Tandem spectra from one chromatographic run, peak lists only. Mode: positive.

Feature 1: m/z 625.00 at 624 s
**big peaks (>40%)** 385.292	429.319	438.287
**mid-size peaks (10-40%)** 84.960	98.961	100.076	186.186	201.046	279.094	290.249	292.264	327.229	355.283	430.323	438.788	441.283	473.345	533.347

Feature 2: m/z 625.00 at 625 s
**big peaks (>40%)** 385.293	429.319	438.288	473.344
**mid-size peaks (10-40%)** 84.960	98.962	100.076	201.046	279.094	290.249	292.265	304.264	311.254	327.230	355.282	430.323	438.790	533.344

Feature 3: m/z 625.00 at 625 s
**big peaks (>40%)** 385.292	429.319	438.288	473.345
**mid-size peaks (10-40%)** 98.962	100.076	201.047	279.094	292.264	309.206	311.249	327.229	355.283	367.200	430.322	438.789	533.345	561.398

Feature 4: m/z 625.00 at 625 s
**big peaks (>40%)** 385.292	429.319	438.287	473.345
**mid-size peaks (10-40%)** 84.960	98.962	98.985	201.047	279.094	292.264	309.206	327.230	367.200	430.322	438.788	517.374	533.346	561.399

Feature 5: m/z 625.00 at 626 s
**big peaks (>40%)** 385.293	429.319	438.287	473.345
**mid-size peaks (10-40%)** 98.962	98.985	201.047	279.094	292.264	304.265	309.204	367.199	430.323	438.788	474.349	517.371	533.345	561.399

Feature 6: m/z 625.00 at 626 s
**big peaks (>40%)** 429.319	438.288	473.345
**mid-size peaks (10-40%)** 84.960	98.962	98.985	201.047	279.094	292.264	297.241	309.204	367.200	385.293	430.323	438.789	474.350	517.371	561.398

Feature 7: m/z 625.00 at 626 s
**big peaks (>40%)** 309.205	429.319	438.288	473.345
**mid-size peaks (10-40%)** 98.962	98.984	201.047	279.094	292.263	297.240	367.199	385.293	425.215	430.322	438.791	517.372	533.347	561.397

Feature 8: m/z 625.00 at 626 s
**big peaks (>40%)** 309.204	425.215	429.318	438.287	473.345	517.370
**mid-size peaks (10-40%)** 98.961	98.984	201.047	279.094	292.263	297.240	355.282	367.199	385.292	430.323	438.788	561.398

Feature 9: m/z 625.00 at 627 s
**big peaks (>40%)** 425.215	429.319	473.345
**mid-size peaks (10-40%)** 98.962	98.984	201.047	279.094	292.264	297.240	309.204	365.194	367.200	385.294	426.218	438.288	438.790	517.372	561.398

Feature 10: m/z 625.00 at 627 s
**big peaks (>40%)** 425.215
**mid-size peaks (10-40%)** 98.962	98.984	201.047	279.094	297.240	309.205	365.193	367.199	426.219	429.319	438.286	473.346	517.371	561.397
**small peaks (<10%)** 355.283	385.293	430.323

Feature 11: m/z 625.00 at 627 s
**big peaks (>40%)** 425.215
**mid-size peaks (10-40%)** 365.194	426.218	429.319	473.345	517.371
**small peaks (<10%)** 98.962	98.984	201.046	279.094	281.137	292.263	297.240	309.204	355.282	367.198	438.287	561.398

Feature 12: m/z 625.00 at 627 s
**big peaks (>40%)** 425.215
**mid-size peaks (10-40%)** 365.194	426.219	429.319	473.345
**small peaks (<10%)** 98.962	98.984	201.047	279.094	281.136	297.241	309.206	355.283	366.198	367.200	438.287	517.372	561.398

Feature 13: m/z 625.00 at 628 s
**big peaks (>40%)** 425.215
**mid-size peaks (10-40%)** 365.194	426.219
**small peaks (<10%)** 98.962	129.019	201.047	279.095	281.137	297.240	366.198	367.199	425.424	427.220	429.318	438.286	473.346	517.371	561.398

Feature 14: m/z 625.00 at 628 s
**big peaks (>40%)** 425.215
**mid-size peaks (10-40%)** 365.194	426.219
**small peaks (<10%)** 98.962	129.018	201.046	279.094	281.136	366.198	367.199	425.424	427.222	429.318	438.287	473.346	517.372	561.399	605.425

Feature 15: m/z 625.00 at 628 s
**big peaks (>40%)** 425.215
**mid-size peaks (10-40%)** 365.194	426.219
**small peaks (<10%)** 129.019	201.047	279.094	281.137	341.267	366.198	367.200	425.424	427.221	429.319	438.287	473.345	517.371	561.398	605.425

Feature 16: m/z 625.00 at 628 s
**big peaks (>40%)** 425.215
**mid-size peaks (10-40%)** 365.194	426.218
**small peaks (<10%)** 129.018	201.047	279.094	281.136	341.267	366.197	367.200	425.424	427.221	429.319	438.287	473.345	517.372	561.397	605.424

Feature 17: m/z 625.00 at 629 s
**big peaks (>40%)** 425.215
**mid-size peaks (10-40%)** 365.194	426.218
**small peaks (<10%)** 129.018	201.047	279.094	281.137	341.267	366.198	367.200	425.423	427.221	429.319	438.287	473.344	517.371	561.397	605.424

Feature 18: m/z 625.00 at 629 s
**big peaks (>40%)** 425.215
**mid-size peaks (10-40%)** 341.267	365.193	426.218
**small peaks (<10%)** 98.962	98.985	201.046	279.095	281.136	292.264	366.198	367.199	429.318	438.288	473.345	517.370	561.397	605.423

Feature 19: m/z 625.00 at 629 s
**big peaks (>40%)** 425.215
**mid-size peaks (10-40%)** 341.266	365.194	426.218	517.370
**small peaks (<10%)** 98.962	98.984	201.046	279.095	281.136	292.264	342.270	367.200	429.319	438.288	473.345	561.397	605.424

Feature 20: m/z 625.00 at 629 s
**big peaks (>40%)** 341.266	425.215
**mid-size peaks (10-40%)** 279.094	342.270	365.194	367.201	426.218	429.319	473.345	517.372	561.397	605.424
**small peaks (<10%)** 98.961	98.984	201.047	292.264	304.264	438.288

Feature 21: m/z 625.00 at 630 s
**big peaks (>40%)** 341.267	425.215
**mid-size peaks (10-40%)** 98.962	98.985	201.047	279.094	292.264	342.271	365.194	367.200	385.293	426.219	429.318	438.288	473.345	517.371	561.398	605.425

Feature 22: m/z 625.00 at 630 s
**big peaks (>40%)** 341.267
**mid-size peaks (10-40%)** 98.962	98.984	201.047	279.094	292.265	304.264	311.254	342.270	367.198	376.319	385.292	425.215	429.318	473.345	517.372	561.398	605.424

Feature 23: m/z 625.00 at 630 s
**big peaks (>40%)** 341.267
**mid-size peaks (10-40%)** 98.962	98.985	201.047	279.094	292.265	342.270	355.283	367.200	376.320	385.292	425.216	429.320	473.345	517.372	531.258	561.397	605.424

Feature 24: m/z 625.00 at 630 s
**big peaks (>40%)** 341.267	385.293
**mid-size peaks (10-40%)** 98.962	201.047	279.094	292.265	304.264	311.254	342.270	355.283	367.199	376.318	429.319	473.345	517.372	531.257	561.397	605.425

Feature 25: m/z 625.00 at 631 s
**big peaks (>40%)** 341.268	376.319	385.293
**mid-size peaks (10-40%)** 98.962	201.047	279.095	292.265	304.265	311.255	355.283	367.200	386.296	429.319	473.345	517.373	531.258	561.398	605.424

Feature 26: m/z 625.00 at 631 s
**big peaks (>40%)** 376.319	385.292
**mid-size peaks (10-40%)** 98.962	201.047	279.095	292.264	304.264	311.253	341.266	355.282	367.200	386.295	429.319	473.345	517.370	531.258	561.398	605.425

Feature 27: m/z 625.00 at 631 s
**big peaks (>40%)** 385.292
**mid-size peaks (10-40%)** 98.962	201.047	279.094	292.265	341.266	355.283	367.200	376.319	386.296	429.319	531.257
**small peaks (<10%)** 98.984	304.264	311.254	473.344	517.371	605.424

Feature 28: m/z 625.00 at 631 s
**big peaks (>40%)** 385.293
**mid-size peaks (10-40%)** 98.962	201.047	279.095	341.267	355.283	376.319	386.296	429.319	531.259
**small peaks (<10%)** 100.076	292.265	304.264	311.254	367.200	377.323	473.345	517.373

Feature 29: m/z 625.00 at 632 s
**big peaks (>40%)** 385.293
**mid-size peaks (10-40%)** 98.963	201.047	279.094	355.283	376.319	386.296	429.318	531.259
**small peaks (<10%)** 84.961	100.076	292.264	304.264	341.266	367.198	430.322	473.344	517.373

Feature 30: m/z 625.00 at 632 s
**big peaks (>40%)** 385.293	429.319
**mid-size peaks (10-40%)** 98.962	201.047	279.094	292.265	355.283	376.319	386.296	430.323	531.257
**small peaks (<10%)** 84.960	304.264	311.254	341.268	367.200	473.343	517.372

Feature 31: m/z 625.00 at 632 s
**big peaks (>40%)** 385.293	429.319
**mid-size peaks (10-40%)** 98.962	201.047	279.094	292.264	355.283	376.319	386.296	430.324	473.344	531.258
**small peaks (<10%)** 84.960	297.240	304.264	311.254	341.266	367.201

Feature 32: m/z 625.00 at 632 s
**big peaks (>40%)** 385.293	429.319
**mid-size peaks (10-40%)** 98.961	201.047	279.093	355.282	386.296	430.323	473.344	531.258
**small peaks (<10%)** 292.263	297.241	304.264	341.267	367.201	376.319	517.373	532.261

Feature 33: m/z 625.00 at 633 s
**big peaks (>40%)** 385.293	429.319
**mid-size peaks (10-40%)** 98.962	201.047	355.282	430.323	473.345	531.258
**small peaks (<10%)** 100.077	279.093	292.265	297.242	304.264	311.253	386.296	474.351	517.373	532.262

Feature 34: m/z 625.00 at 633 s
**big peaks (>40%)** 429.319
**mid-size peaks (10-40%)** 355.282	385.293	430.322	473.345	531.258
**small peaks (<10%)** 98.962	100.076	201.046	279.094	292.263	297.240	304.264	367.203	386.297	474.349	517.373	532.262

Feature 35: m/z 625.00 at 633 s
**big peaks (>40%)** 429.319
**mid-size peaks (10-40%)** 355.283	385.293	430.322	473.345	531.258
**small peaks (<10%)** 98.962	133.088	201.047	279.094	292.264	297.241	304.264	311.254	399.309	474.349	517.372	533.348

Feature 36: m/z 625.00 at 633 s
**big peaks (>40%)** 429.319	473.345
**mid-size peaks (10-40%)** 201.047	279.095	355.282	430.322	474.347	517.371	531.257
**small peaks (<10%)** 98.961	100.076	292.264	297.240	304.264	311.253	385.292	399.309	561.398

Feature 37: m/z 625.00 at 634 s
**big peaks (>40%)** 429.319	473.346
**mid-size peaks (10-40%)** 98.962	201.048	279.094	292.265	355.283	430.323	474.350	517.373	531.259
**small peaks (<10%)** 84.960	100.076	297.240	304.264	385.293	399.309	561.396

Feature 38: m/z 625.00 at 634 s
**big peaks (>40%)** 429.319	473.345
**mid-size peaks (10-40%)** 98.962	201.047	279.094	355.282	430.323	474.349	517.372	531.258	561.398
**small peaks (<10%)** 100.076	133.088	292.264	304.264	385.294	399.309	518.375

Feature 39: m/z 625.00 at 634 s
**big peaks (>40%)** 429.319	473.346	517.372
**mid-size peaks (10-40%)** 98.961	201.047	279.095	355.283	430.323	474.349	518.376	531.258	561.398
**small peaks (<10%)** 100.076	133.087	292.264	304.263	399.309	605.423

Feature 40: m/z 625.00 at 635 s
**big peaks (>40%)** 429.319	473.345	517.371
**mid-size peaks (10-40%)** 98.962	201.047	279.095	292.265	355.282	474.349	518.376	531.257	561.398	605.425
**small peaks (<10%)** 133.087	304.264	399.309	430.323	562.401

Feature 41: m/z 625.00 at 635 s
**big peaks (>40%)** 473.345	517.372	561.398
**mid-size peaks (10-40%)** 98.962	133.087	201.047	279.095	292.265	304.264	355.283	399.310	429.319	474.349	518.375	531.259	562.402	605.424
**small peaks (<10%)** 606.427

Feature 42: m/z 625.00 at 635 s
**big peaks (>40%)** 473.345	517.372	561.398	605.424
**mid-size peaks (10-40%)** 98.962	133.087	201.047	279.094	292.264	304.264	355.282	429.318	474.350	518.376	531.258	562.402	606.428
**small peaks (<10%)** 399.310

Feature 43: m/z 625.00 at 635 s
**big peaks (>40%)** 473.345	517.371	561.397	605.424
**mid-size peaks (10-40%)** 98.962	133.086	201.047	279.094	292.264	304.265	355.283	399.308	429.319	474.350	518.375	531.258	562.400	606.427

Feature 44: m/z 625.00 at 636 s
**big peaks (>40%)** 517.371	561.398	605.424
**mid-size peaks (10-40%)** 98.962	133.087	201.047	279.094	292.264	304.264	355.284	399.308	429.319	473.346	518.375	531.259	562.401	606.426
**small peaks (<10%)** 100.076

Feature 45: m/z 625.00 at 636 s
**big peaks (>40%)** 517.372	561.398	605.424
**mid-size peaks (10-40%)** 98.962	133.086	201.047	279.094	292.264	304.264	355.283	399.309	429.318	473.344	518.376	562.401	606.426
**small peaks (<10%)** 89.060	443.335

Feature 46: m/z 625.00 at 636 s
**big peaks (>40%)** 517.371	561.398	605.424
**mid-size peaks (10-40%)** 89.060	98.962	133.087	201.047	279.094	292.264	304.264	355.282	399.309	429.318	443.335	473.345	518.375	562.401	606.426

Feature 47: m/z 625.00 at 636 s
**big peaks (>40%)** 561.396	605.424
**mid-size peaks (10-40%)** 89.061	98.962	100.076	133.086	201.047	279.094	292.264	304.264	355.282	399.307	429.320	443.335	473.344	517.372	562.401	606.426

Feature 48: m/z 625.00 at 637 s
**big peaks (>40%)** 561.397	605.424
**mid-size peaks (10-40%)** 98.962	100.077	133.086	201.047	279.094	292.265	304.264	355.282	399.308	429.320	473.345	512.326	517.371	534.340	562.401	606.427

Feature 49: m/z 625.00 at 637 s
**big peaks (>40%)** 98.962	201.047	279.094	292.265	355.283	561.397	605.424
**mid-size peaks (10-40%)** 100.076	133.087	304.265	311.296	399.308	429.320	443.334	473.345	517.371	534.338	606.424

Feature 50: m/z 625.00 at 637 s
**big peaks (>40%)** 98.962	201.047	279.095	292.264	304.264	311.295	355.282	532.329	561.398	605.423
**mid-size peaks (10-40%)** 100.076	100.957	133.086	399.309	429.319	443.334	473.346	533.342

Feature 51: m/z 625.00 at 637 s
**big peaks (>40%)** 201.047	311.295	532.329
**mid-size peaks (10-40%)** 98.962	100.076	100.957	133.086	279.094	292.264	304.265	312.298	355.283	399.308	443.334	473.346	510.347	533.337	605.424

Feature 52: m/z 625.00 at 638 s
**big peaks (>40%)** 311.295	532.329
**mid-size peaks (10-40%)** 98.962	100.076	201.047	279.094	292.264	304.264	312.299	355.283	399.308	441.285	510.347	533.338
**small peaks (<10%)** 84.960	100.957	305.249	577.373

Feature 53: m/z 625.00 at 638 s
**big peaks (>40%)** 311.295	532.329
**mid-size peaks (10-40%)** 98.962	201.046	279.094	292.265	304.264	312.298	355.283	510.347	533.338
**small peaks (<10%)** 100.076	305.249	399.308	429.319	441.284	511.341	577.374

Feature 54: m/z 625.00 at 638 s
**big peaks (>40%)** 311.295	532.329
**mid-size peaks (10-40%)** 98.962	201.047	279.094	292.264	304.264	312.298	355.282	510.345	533.337
**small peaks (<10%)** 100.076	100.957	305.246	441.283	511.342	577.373	621.401

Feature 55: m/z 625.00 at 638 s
**big peaks (>40%)** 311.295	532.329
**mid-size peaks (10-40%)** 98.962	201.047	279.094	292.264	304.264	312.298	355.281	510.346	533.337
**small peaks (<10%)** 100.076	305.247	441.283	473.347	511.342	599.387	621.402

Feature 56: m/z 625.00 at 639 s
**big peaks (>40%)** 311.295	532.328
**mid-size peaks (10-40%)** 98.961	100.077	201.047	279.094	292.263	304.263	305.247	312.298	355.283	510.346	511.340	533.339
**small peaks (<10%)** 399.310	473.344	577.375	621.400

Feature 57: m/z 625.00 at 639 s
**big peaks (>40%)** 311.295	532.328
**mid-size peaks (10-40%)** 98.962	100.075	201.047	279.093	292.264	304.264	305.247	312.298	355.283	473.344	510.346	533.339	575.285	577.374	599.387	621.399

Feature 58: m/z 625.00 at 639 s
**big peaks (>40%)** 98.962	201.047	279.095	311.294	532.329
**mid-size peaks (10-40%)** 100.076	292.263	304.264	305.248	311.254	355.282	473.344	533.343	555.360	575.285	577.373	599.387	621.400

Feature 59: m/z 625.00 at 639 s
**big peaks (>40%)** 98.962	201.047	279.095	292.264	304.265	305.247	311.254	311.294	355.282	532.328	533.344	575.285
**mid-size peaks (10-40%)** 100.076	399.308	473.346	577.373	599.387	621.402

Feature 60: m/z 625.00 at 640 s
**big peaks (>40%)** 98.962	201.047	279.094	292.264	304.264	305.247	311.256	311.295	355.283	473.344	533.346	575.283	577.373	599.385	621.401
**mid-size peaks (10-40%)** 100.076	399.310	555.359

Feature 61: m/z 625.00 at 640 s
**big peaks (>40%)** 98.962	201.047	279.094	292.263	304.264	305.246	311.255	355.282	575.285	621.400
**mid-size peaks (10-40%)** 100.076	100.958	473.345	511.336	533.346	555.359	577.373	599.386

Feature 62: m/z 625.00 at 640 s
**big peaks (>40%)** 98.962	201.047	279.094	292.264	304.264	311.254	355.282	575.284
**mid-size peaks (10-40%)** 100.076	301.077	305.247	429.318	473.345	533.348	555.361	577.372	599.386	621.399

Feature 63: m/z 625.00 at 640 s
**big peaks (>40%)** 98.962	201.047	279.094	355.281	575.284
**mid-size peaks (10-40%)** 100.076	292.264	304.264	305.246	311.255	473.345	511.335	533.346	555.359	576.288	577.375	599.386	621.400

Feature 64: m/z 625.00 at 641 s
**big peaks (>40%)** 98.962	201.047	279.094	355.282	575.284
**mid-size peaks (10-40%)** 100.076	292.263	304.264	305.247	311.255	399.309	473.344	511.334	555.358	576.289	577.375	599.386	621.400

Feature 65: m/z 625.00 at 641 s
**big peaks (>40%)** 98.962	201.047	279.095	355.282	575.283
**mid-size peaks (10-40%)** 84.960	100.076	292.265	304.264	305.247	311.256	473.344	511.334	533.345	555.361	576.287	577.373	621.402

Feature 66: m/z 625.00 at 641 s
**big peaks (>40%)** 355.282	575.283
**mid-size peaks (10-40%)** 98.961	100.076	201.047	279.094	292.264	301.075	304.264	305.246	311.255	399.308	473.345	533.346	555.360	576.288	577.374	621.399

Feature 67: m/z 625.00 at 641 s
**big peaks (>40%)** 355.282	575.283
**mid-size peaks (10-40%)** 98.962	100.077	201.046	279.094	292.265	304.264	305.247	311.254	466.220	473.345	533.349	555.361	576.287	577.375	599.386	621.400

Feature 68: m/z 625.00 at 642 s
**big peaks (>40%)** 355.283	575.285
**mid-size peaks (10-40%)** 98.962	100.076	201.047	279.094	292.264	304.264	305.248	311.255	399.309	467.307	473.344	533.345	562.369	576.288	577.374	621.401

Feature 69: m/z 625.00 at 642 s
**big peaks (>40%)** 355.283	575.285
**mid-size peaks (10-40%)** 98.962	100.077	100.958	201.047	279.094	292.264	304.265	305.250	311.256	399.309	467.308	473.345	555.360	562.368	576.289	621.403

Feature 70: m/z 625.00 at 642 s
**big peaks (>40%)** 355.282	575.284
**mid-size peaks (10-40%)** 98.962	100.076	201.046	279.095	292.263	304.264	305.248	311.256	329.246	399.309	467.307	473.344	511.335	562.371	576.288	621.402

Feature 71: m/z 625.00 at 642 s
**big peaks (>40%)** 355.281	575.283
**mid-size peaks (10-40%)** 98.961	100.076	201.047	279.094	292.264	304.263	305.248	311.256	399.308	467.308	473.344	489.321	533.348	562.368	576.287	621.400

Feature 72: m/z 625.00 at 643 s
**big peaks (>40%)** 355.282	575.284
**mid-size peaks (10-40%)** 98.962	100.076	201.047	279.094	292.264	304.265	305.247	311.254	374.302	399.308	467.308	473.344	489.320	562.369	576.288	621.402

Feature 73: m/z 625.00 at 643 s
**big peaks (>40%)** 355.282	575.284
**mid-size peaks (10-40%)** 98.962	100.076	100.958	201.047	279.094	292.265	304.265	305.247	374.304	399.308	467.306	467.810	473.344	489.321	562.369	576.287

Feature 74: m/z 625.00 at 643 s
**big peaks (>40%)** 355.282	575.284
**mid-size peaks (10-40%)** 98.962	100.076	201.047	279.094	292.264	304.264	305.247	316.264	374.304	399.308	467.307	467.811	473.345	489.322	562.368	576.288

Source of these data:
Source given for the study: cover crops
Method: UPLC T3 column, positive mode, Q-TOF DIA
Setting: hydroponic
Material: root exudate
Title: CoverCrop RootExudates LCMS/MS DIA
